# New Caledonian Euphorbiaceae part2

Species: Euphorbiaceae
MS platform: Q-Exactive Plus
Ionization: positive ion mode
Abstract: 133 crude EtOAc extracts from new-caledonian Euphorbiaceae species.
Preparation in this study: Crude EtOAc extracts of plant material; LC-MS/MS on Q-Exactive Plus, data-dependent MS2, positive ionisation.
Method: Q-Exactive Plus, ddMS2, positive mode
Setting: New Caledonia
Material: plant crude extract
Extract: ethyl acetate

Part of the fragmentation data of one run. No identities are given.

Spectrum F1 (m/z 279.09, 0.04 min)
83.032(6)
149.023(100)
210.140(6)
219.057(6)
279.093(25)

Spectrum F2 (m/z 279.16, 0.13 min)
51.912(6)
53.904(6)
146.099(7)
149.024(100)
174.178(7)
199.139(8)
213.915(7)
269.058(6)

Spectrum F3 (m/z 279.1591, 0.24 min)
97.962(4)
149.023(100)

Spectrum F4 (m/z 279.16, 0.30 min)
65.818(12)
65.821(10)
149.023(100)
173.324(5)
198.121(6)
263.414(6)

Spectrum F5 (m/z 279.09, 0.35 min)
64.953(4)
112.125(4)
149.023(100)
279.094(31)

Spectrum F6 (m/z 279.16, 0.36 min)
65.427(24)
149.023(100)

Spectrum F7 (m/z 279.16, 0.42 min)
51.295(5)
54.463(4)
65.430(24)
79.070(4)
80.459(4)
149.023(100)
241.503(4)
243.501(6)

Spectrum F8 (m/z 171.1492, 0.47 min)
72.045(71)
83.086(13)
89.071(100)
171.149(52)

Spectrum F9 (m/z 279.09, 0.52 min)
65.033(9)
65.037(15)
84.898(5)
87.929(4)
149.023(100)
246.303(5)
279.093(34)

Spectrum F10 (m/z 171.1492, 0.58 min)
72.045(75)
83.086(22)
89.071(100)
161.846(6)
171.149(78)

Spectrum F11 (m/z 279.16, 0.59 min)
145.944(6)
149.023(100)
201.163(6)

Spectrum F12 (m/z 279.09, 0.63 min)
57.071(6)
149.023(100)
279.093(28)

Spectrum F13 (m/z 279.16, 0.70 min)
71.086(6)
91.032(5)
149.023(100)
216.758(5)

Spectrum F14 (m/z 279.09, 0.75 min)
57.070(4)
149.023(100)
177.930(4)
190.807(4)
219.057(5)
279.093(21)

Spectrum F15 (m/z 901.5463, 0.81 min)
69.070(5)
473.190(5)
499.210(26)
517.221(26)
518.226(6)
527.204(5)
529.221(25)
530.223(4)
535.234(6)
545.215(100)
546.219(18)
555.200(7)
561.211(4)
562.215(5)
563.225(5)
573.210(27)
574.214(5)
605.235(12)

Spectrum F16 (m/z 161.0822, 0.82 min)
54.035(6)
67.030(7)
68.050(20)
79.030(15)
92.050(4)
93.045(39)
95.061(8)
96.045(10)
105.070(5)
107.061(6)
108.056(4)
111.055(4)
119.060(11)
119.086(4)
120.056(64)
121.064(46)
133.063(4)
134.071(25)
135.066(4)
138.066(4)
144.055(4)
161.082(100)

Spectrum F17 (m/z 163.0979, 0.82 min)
54.035(100)
81.045(73)
82.053(4)
95.061(10)
107.086(4)
113.964(4)
121.064(8)
121.076(5)
122.071(73)
123.080(7)
136.087(25)
140.082(6)
163.098(75)

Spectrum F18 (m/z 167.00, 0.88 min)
61.011(29)
62.019(8)
62.991(9)
71.930(9)
78.014(19)
79.022(48)
88.953(7)
90.948(11)
114.986(11)
115.964(12)
115.984(11)
116.909(12)
120.081(6)
134.920(70)
134.956(6)
139.000(21)
141.016(17)
142.967(66)
143.967(15)
150.951(14)
152.930(21)
157.011(100)

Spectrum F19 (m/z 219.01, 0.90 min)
61.011(27)
63.007(5)
79.022(6)
134.956(47)
139.000(5)
140.996(5)
150.951(36)
152.967(19)
157.011(61)
158.014(14)
158.953(5)
159.007(100)
168.962(6)
174.952(5)
178.946(10)
192.962(50)
196.957(7)
200.999(8)
219.010(11)

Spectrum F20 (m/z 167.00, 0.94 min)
61.011(25)
62.019(6)
71.930(6)
72.938(7)
78.014(10)
79.022(32)
83.930(4)
88.953(9)
89.940(5)
90.948(9)
107.086(5)
116.909(10)
120.081(9)
134.920(52)
139.000(16)
141.016(16)
142.967(50)
143.967(12)
149.023(5)
150.951(7)
152.930(14)
157.011(100)

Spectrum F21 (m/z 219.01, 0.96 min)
61.011(21)
134.956(23)
150.951(17)
152.967(6)
157.011(54)
158.014(13)
159.007(100)
178.946(6)
192.962(43)
201.000(8)
219.010(10)

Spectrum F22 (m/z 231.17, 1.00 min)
55.055(4)
85.980(19)
114.092(100)
131.118(22)
213.160(12)
214.144(6)

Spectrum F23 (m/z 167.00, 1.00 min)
61.011(26)
62.991(5)
71.930(4)
72.938(5)
78.014(9)
79.022(25)
83.930(4)
88.953(4)
90.948(9)
107.086(5)
116.909(10)
120.081(6)
134.920(46)
134.956(4)
139.000(16)
141.016(17)
142.967(44)
143.967(12)
149.023(5)
150.951(5)
152.930(12)
157.011(100)

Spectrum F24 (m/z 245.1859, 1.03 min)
69.070(5)
96.081(9)
114.092(100)
132.102(22)
166.995(4)
167.954(7)
185.964(12)
227.175(12)
228.159(55)
245.186(13)

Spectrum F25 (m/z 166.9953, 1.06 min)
61.011(26)
71.930(6)
78.014(4)
79.022(22)
88.953(5)
90.948(7)
97.008(4)
107.086(5)
116.909(7)
134.920(45)
139.000(17)
141.016(16)
142.967(38)
143.967(10)
149.023(5)
152.930(10)
157.011(100)
166.995(15)

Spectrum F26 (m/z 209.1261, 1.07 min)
61.011(4)
65.021(18)
79.022(4)
134.920(11)
145.068(6)
167.917(5)
167.953(9)
184.969(6)
185.928(40)
185.966(16)
186.928(6)
203.938(100)
209.126(80)

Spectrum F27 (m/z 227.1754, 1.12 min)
66.053(1)
69.070(4)
79.055(2)
96.081(23)
97.085(2)
113.108(4)
114.092(18)
139.009(2)
142.950(2)
165.006(2)
167.003(5)
203.939(2)
209.165(11)
227.175(100)

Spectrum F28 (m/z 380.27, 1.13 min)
58.988(2)
63.981(34)
101.074(2)
154.150(2)
275.227(2)
380.271(100)

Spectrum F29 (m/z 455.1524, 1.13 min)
63.988(3)
63.992(2)
323.110(12)
324.114(1)
455.152(100)

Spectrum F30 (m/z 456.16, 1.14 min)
323.110(30)
324.113(11)
456.156(100)

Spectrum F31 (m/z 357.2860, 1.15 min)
96.081(13)
113.108(5)
114.092(84)
131.118(28)
209.165(20)
226.191(9)
227.175(100)
228.179(4)
236.990(9)
244.202(56)
322.248(12)
339.274(11)
340.259(33)
357.286(47)

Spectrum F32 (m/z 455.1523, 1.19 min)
61.046(2)
83.942(3)
85.883(3)
93.870(3)
166.874(2)
323.108(14)
336.075(3)
455.152(100)

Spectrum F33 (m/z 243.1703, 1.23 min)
85.065(43)
113.060(31)
114.092(100)
131.118(14)

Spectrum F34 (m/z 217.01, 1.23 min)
55.019(6)
61.011(12)
139.000(7)
157.011(100)
158.073(4)
171.080(6)
187.075(5)

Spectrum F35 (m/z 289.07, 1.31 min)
123.044(100)
139.039(27)
151.039(5)
163.039(34)
187.039(5)
205.050(8)
245.045(7)

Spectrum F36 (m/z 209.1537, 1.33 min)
55.055(49)
83.050(100)
83.086(41)
93.070(11)
95.049(20)
97.065(13)
97.102(12)
107.086(32)
109.065(27)
109.101(26)
111.081(11)
121.101(61)
123.117(15)
125.096(19)
149.133(10)
151.112(29)
153.091(17)
163.148(10)
167.143(70)
185.928(11)
203.938(21)
209.153(29)

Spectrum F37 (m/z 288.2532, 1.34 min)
62.061(11)
69.071(8)
85.065(5)
102.092(100)
123.044(10)
123.117(5)
184.170(5)
202.180(22)
288.253(35)

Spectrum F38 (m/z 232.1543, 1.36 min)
55.055(6)
96.081(5)
101.060(6)
114.091(100)
132.102(17)
214.144(25)

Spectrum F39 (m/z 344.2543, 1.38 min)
89.060(4)
96.081(6)
114.092(100)
131.118(19)
227.175(35)
228.159(14)
244.202(12)
326.244(15)
327.226(11)

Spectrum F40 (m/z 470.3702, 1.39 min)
96.081(21)
113.107(6)
114.092(100)
131.118(17)
209.165(50)
226.191(22)
227.175(85)
228.159(15)
228.179(6)
244.202(44)
322.248(34)
339.275(14)
340.259(45)
357.286(54)
358.289(6)
452.358(20)
453.344(23)
454.347(5)
470.371(58)

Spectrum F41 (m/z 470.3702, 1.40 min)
96.081(22)
114.092(100)
115.095(9)
131.118(16)
209.165(37)
226.191(17)
227.175(73)
228.159(11)
228.179(16)
244.202(38)
245.205(10)
322.248(25)
323.253(10)
339.275(9)
340.258(30)
341.264(14)
357.286(34)
358.289(15)
452.360(12)
453.346(18)
454.346(9)
470.370(26)

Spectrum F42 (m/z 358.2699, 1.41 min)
96.081(14)
114.092(100)
132.102(16)
209.165(15)
227.175(37)
228.159(80)
245.186(39)
322.249(6)
340.259(16)
341.242(21)
358.270(26)

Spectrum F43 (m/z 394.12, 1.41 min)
127.959(3)
147.044(5)
163.018(5)
235.045(7)
236.047(4)
237.034(6)
249.033(8)
255.046(6)
261.033(7)
352.946(4)
394.119(100)

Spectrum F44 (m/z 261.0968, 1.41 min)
53.039(8)
69.034(7)
71.050(5)
81.034(17)
85.029(12)
97.029(11)
99.044(100)

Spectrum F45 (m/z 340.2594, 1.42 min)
69.070(15)
96.081(78)
113.108(31)
114.092(92)
115.075(4)
209.165(100)
210.167(6)
226.191(11)
227.175(52)
228.159(11)
322.249(31)
340.259(61)

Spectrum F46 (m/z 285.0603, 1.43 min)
69.034(100)
85.029(35)
97.029(68)
115.039(7)
127.039(8)
153.018(84)

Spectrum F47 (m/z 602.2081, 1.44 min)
69.034(54)
85.029(21)
97.029(100)
115.039(56)
121.065(7)
153.018(59)
171.029(5)
285.060(16)

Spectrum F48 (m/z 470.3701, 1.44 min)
96.081(21)
113.107(10)
114.092(100)
131.118(24)
153.018(5)
209.165(45)
226.191(26)
227.175(90)
228.159(11)
244.202(47)
322.249(29)
339.275(11)
340.258(44)
357.286(53)
435.330(7)
452.361(19)
453.344(26)
470.369(45)

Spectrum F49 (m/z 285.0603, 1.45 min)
69.034(100)
70.037(8)
85.029(34)
97.029(63)
98.032(6)
115.039(7)
127.039(6)
153.018(79)
154.021(10)

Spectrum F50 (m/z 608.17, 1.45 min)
153.019(3)
323.110(52)
323.146(2)
324.113(13)
437.143(6)
608.167(100)

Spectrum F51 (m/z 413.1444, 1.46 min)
59.050(11)
64.054(5)
64.058(13)
193.049(7)
205.049(80)
217.049(17)
231.065(28)
235.060(100)
236.063(5)
245.080(15)
255.065(6)
259.060(54)
263.091(92)
264.095(6)
271.060(22)
283.060(23)
293.101(21)
301.071(25)
317.102(14)
329.103(10)
341.101(8)
377.122(6)

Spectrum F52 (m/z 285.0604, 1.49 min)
69.034(80)
85.029(29)
97.029(56)
115.039(7)
127.039(7)
153.018(100)
224.927(5)

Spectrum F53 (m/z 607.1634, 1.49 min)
146.995(1)
215.052(1)
268.085(1)
275.069(1)
323.113(2)
437.142(7)
444.328(1)
475.122(16)
584.527(1)
607.163(100)

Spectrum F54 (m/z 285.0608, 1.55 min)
69.034(47)
79.022(10)
85.029(14)
97.029(37)
98.976(5)
121.065(33)
153.018(100)
224.927(10)

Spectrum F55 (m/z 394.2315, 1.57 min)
266.184(29)
267.188(1)
377.206(1)
394.231(100)

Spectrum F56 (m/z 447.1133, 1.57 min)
57.034(6)
69.034(23)
73.029(4)
85.029(12)
87.045(15)
97.029(16)
115.039(8)
127.039(5)
153.018(100)

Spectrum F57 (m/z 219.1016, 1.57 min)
61.011(6)
129.070(14)
131.085(26)
134.956(7)
141.070(15)
157.011(12)
157.065(16)
158.072(7)
159.006(17)
159.080(30)
169.064(14)
170.072(7)
174.067(49)
175.075(11)
186.068(11)
189.091(100)
190.094(7)
191.106(5)
192.962(12)
201.091(37)
219.101(38)

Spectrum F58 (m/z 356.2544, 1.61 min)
85.065(12)
96.081(7)
113.060(11)
114.092(100)
131.118(13)
190.122(5)
208.133(20)
227.175(13)
244.202(6)

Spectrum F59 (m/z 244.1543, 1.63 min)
85.065(73)
113.060(45)
114.092(100)
132.102(17)

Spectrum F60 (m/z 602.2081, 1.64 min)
55.019(5)
69.034(13)
97.029(25)
115.039(17)
153.018(100)
171.029(10)
285.060(13)

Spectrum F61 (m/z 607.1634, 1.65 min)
65.906(8)
76.941(2)
173.109(2)
233.267(2)
257.267(2)
323.110(12)
592.440(2)
607.163(100)

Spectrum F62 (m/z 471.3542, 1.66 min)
96.081(21)
113.108(8)
114.092(100)
121.065(6)
132.102(12)
153.018(8)
209.165(41)
226.191(9)
227.175(52)
228.159(82)
229.163(5)
245.186(48)
322.249(26)
340.259(26)
341.242(40)
342.247(5)
358.270(51)
359.273(6)
435.334(4)
453.343(33)
454.331(10)
471.354(43)

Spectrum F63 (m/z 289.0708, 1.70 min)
181.065(11)
196.052(16)
197.060(11)
199.075(10)
209.060(43)
225.056(4)
227.071(55)
243.065(9)
245.081(4)
253.049(9)
271.060(79)
271.090(4)
272.063(4)
289.070(100)
